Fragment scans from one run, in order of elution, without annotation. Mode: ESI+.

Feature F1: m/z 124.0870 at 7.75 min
strong (>30%): 124.0864
weak (<5%): 83.0635

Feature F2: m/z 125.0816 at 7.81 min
strong (>30%): 125.0815
medium (5-30%): 83.0608

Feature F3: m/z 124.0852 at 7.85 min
strong (>30%): 124.0866
weak (<5%): 83.0605

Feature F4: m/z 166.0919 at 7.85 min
strong (>30%): 124.0859
medium (5-30%): 150.0506 125.0878 123.0864 120.0792

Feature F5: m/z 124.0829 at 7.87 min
strong (>30%): 124.0864
weak (<5%): 116.9707 115.9609 107.0605

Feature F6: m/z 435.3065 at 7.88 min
strong (>30%): 435.3096
medium (5-30%): 433.3330 433.2969 433.2376 398.0092 372.1099 327.8013 320.8589 267.2907 245.0724 239.1463 220.9571 171.0334 139.1482 139.0755 133.0650
weak (<5%): 394.3138 339.1668

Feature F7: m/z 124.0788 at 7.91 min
strong (>30%): 122.0805

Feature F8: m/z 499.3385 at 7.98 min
strong (>30%): 499.3375
medium (5-30%): 497.2222 496.3223 483.1389 423.3690 395.2503 393.2791 386.8502 333.2767 333.1967 284.8134 235.1055 197.0586 192.0684 189.0500 175.0362 172.0767 125.0315 123.0419 90.9761 88.0360 87.0410

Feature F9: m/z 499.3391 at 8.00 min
strong (>30%): 499.3372
medium (5-30%): 497.3569 497.2775 457.2845 302.3058 226.9395 223.1639 214.1671 189.0531 162.0562
weak (<5%): 496.8333 489.3200 462.1558 329.1624 304.8091 278.8904 231.0518 227.9506 226.8694 202.0343 148.9148 140.0664

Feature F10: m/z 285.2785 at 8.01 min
strong (>30%): 285.2813
medium (5-30%): 265.2545 261.8963 257.2412 233.2088 210.1914 209.1159 153.1239 149.1209 135.1250 123.1192 121.0975 99.0808 89.0580 83.0490
weak (<5%): 248.8934 247.2540 230.1562 228.1473 112.1174 103.0718 85.1016

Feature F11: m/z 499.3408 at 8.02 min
strong (>30%): 499.3393
medium (5-30%): 497.3027 386.2076 333.2746 269.3063
weak (<5%): 496.3478 457.0716 434.7855 407.2079 400.1568 337.3481 333.1655 311.1341 295.1847 255.1633 226.0672 219.0580 209.0767 152.9996 141.0763 85.0317 83.0199

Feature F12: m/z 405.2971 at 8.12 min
strong (>30%): 405.2959
medium (5-30%): 392.2080 367.2017 362.1422 313.1554 284.9906 278.2248 275.2419 184.0740 143.0872 140.9561 104.0274 96.9195
weak (<5%): 403.3954 267.1088

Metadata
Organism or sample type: Homo sapiens
Instrument: impact
Material: feces
Method: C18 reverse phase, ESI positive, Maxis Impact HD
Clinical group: healthy
Time: day 18
Extract: ethanol-water (9:1)
Title: Malawi Legume Study
Keywords: Stool, metabolomics
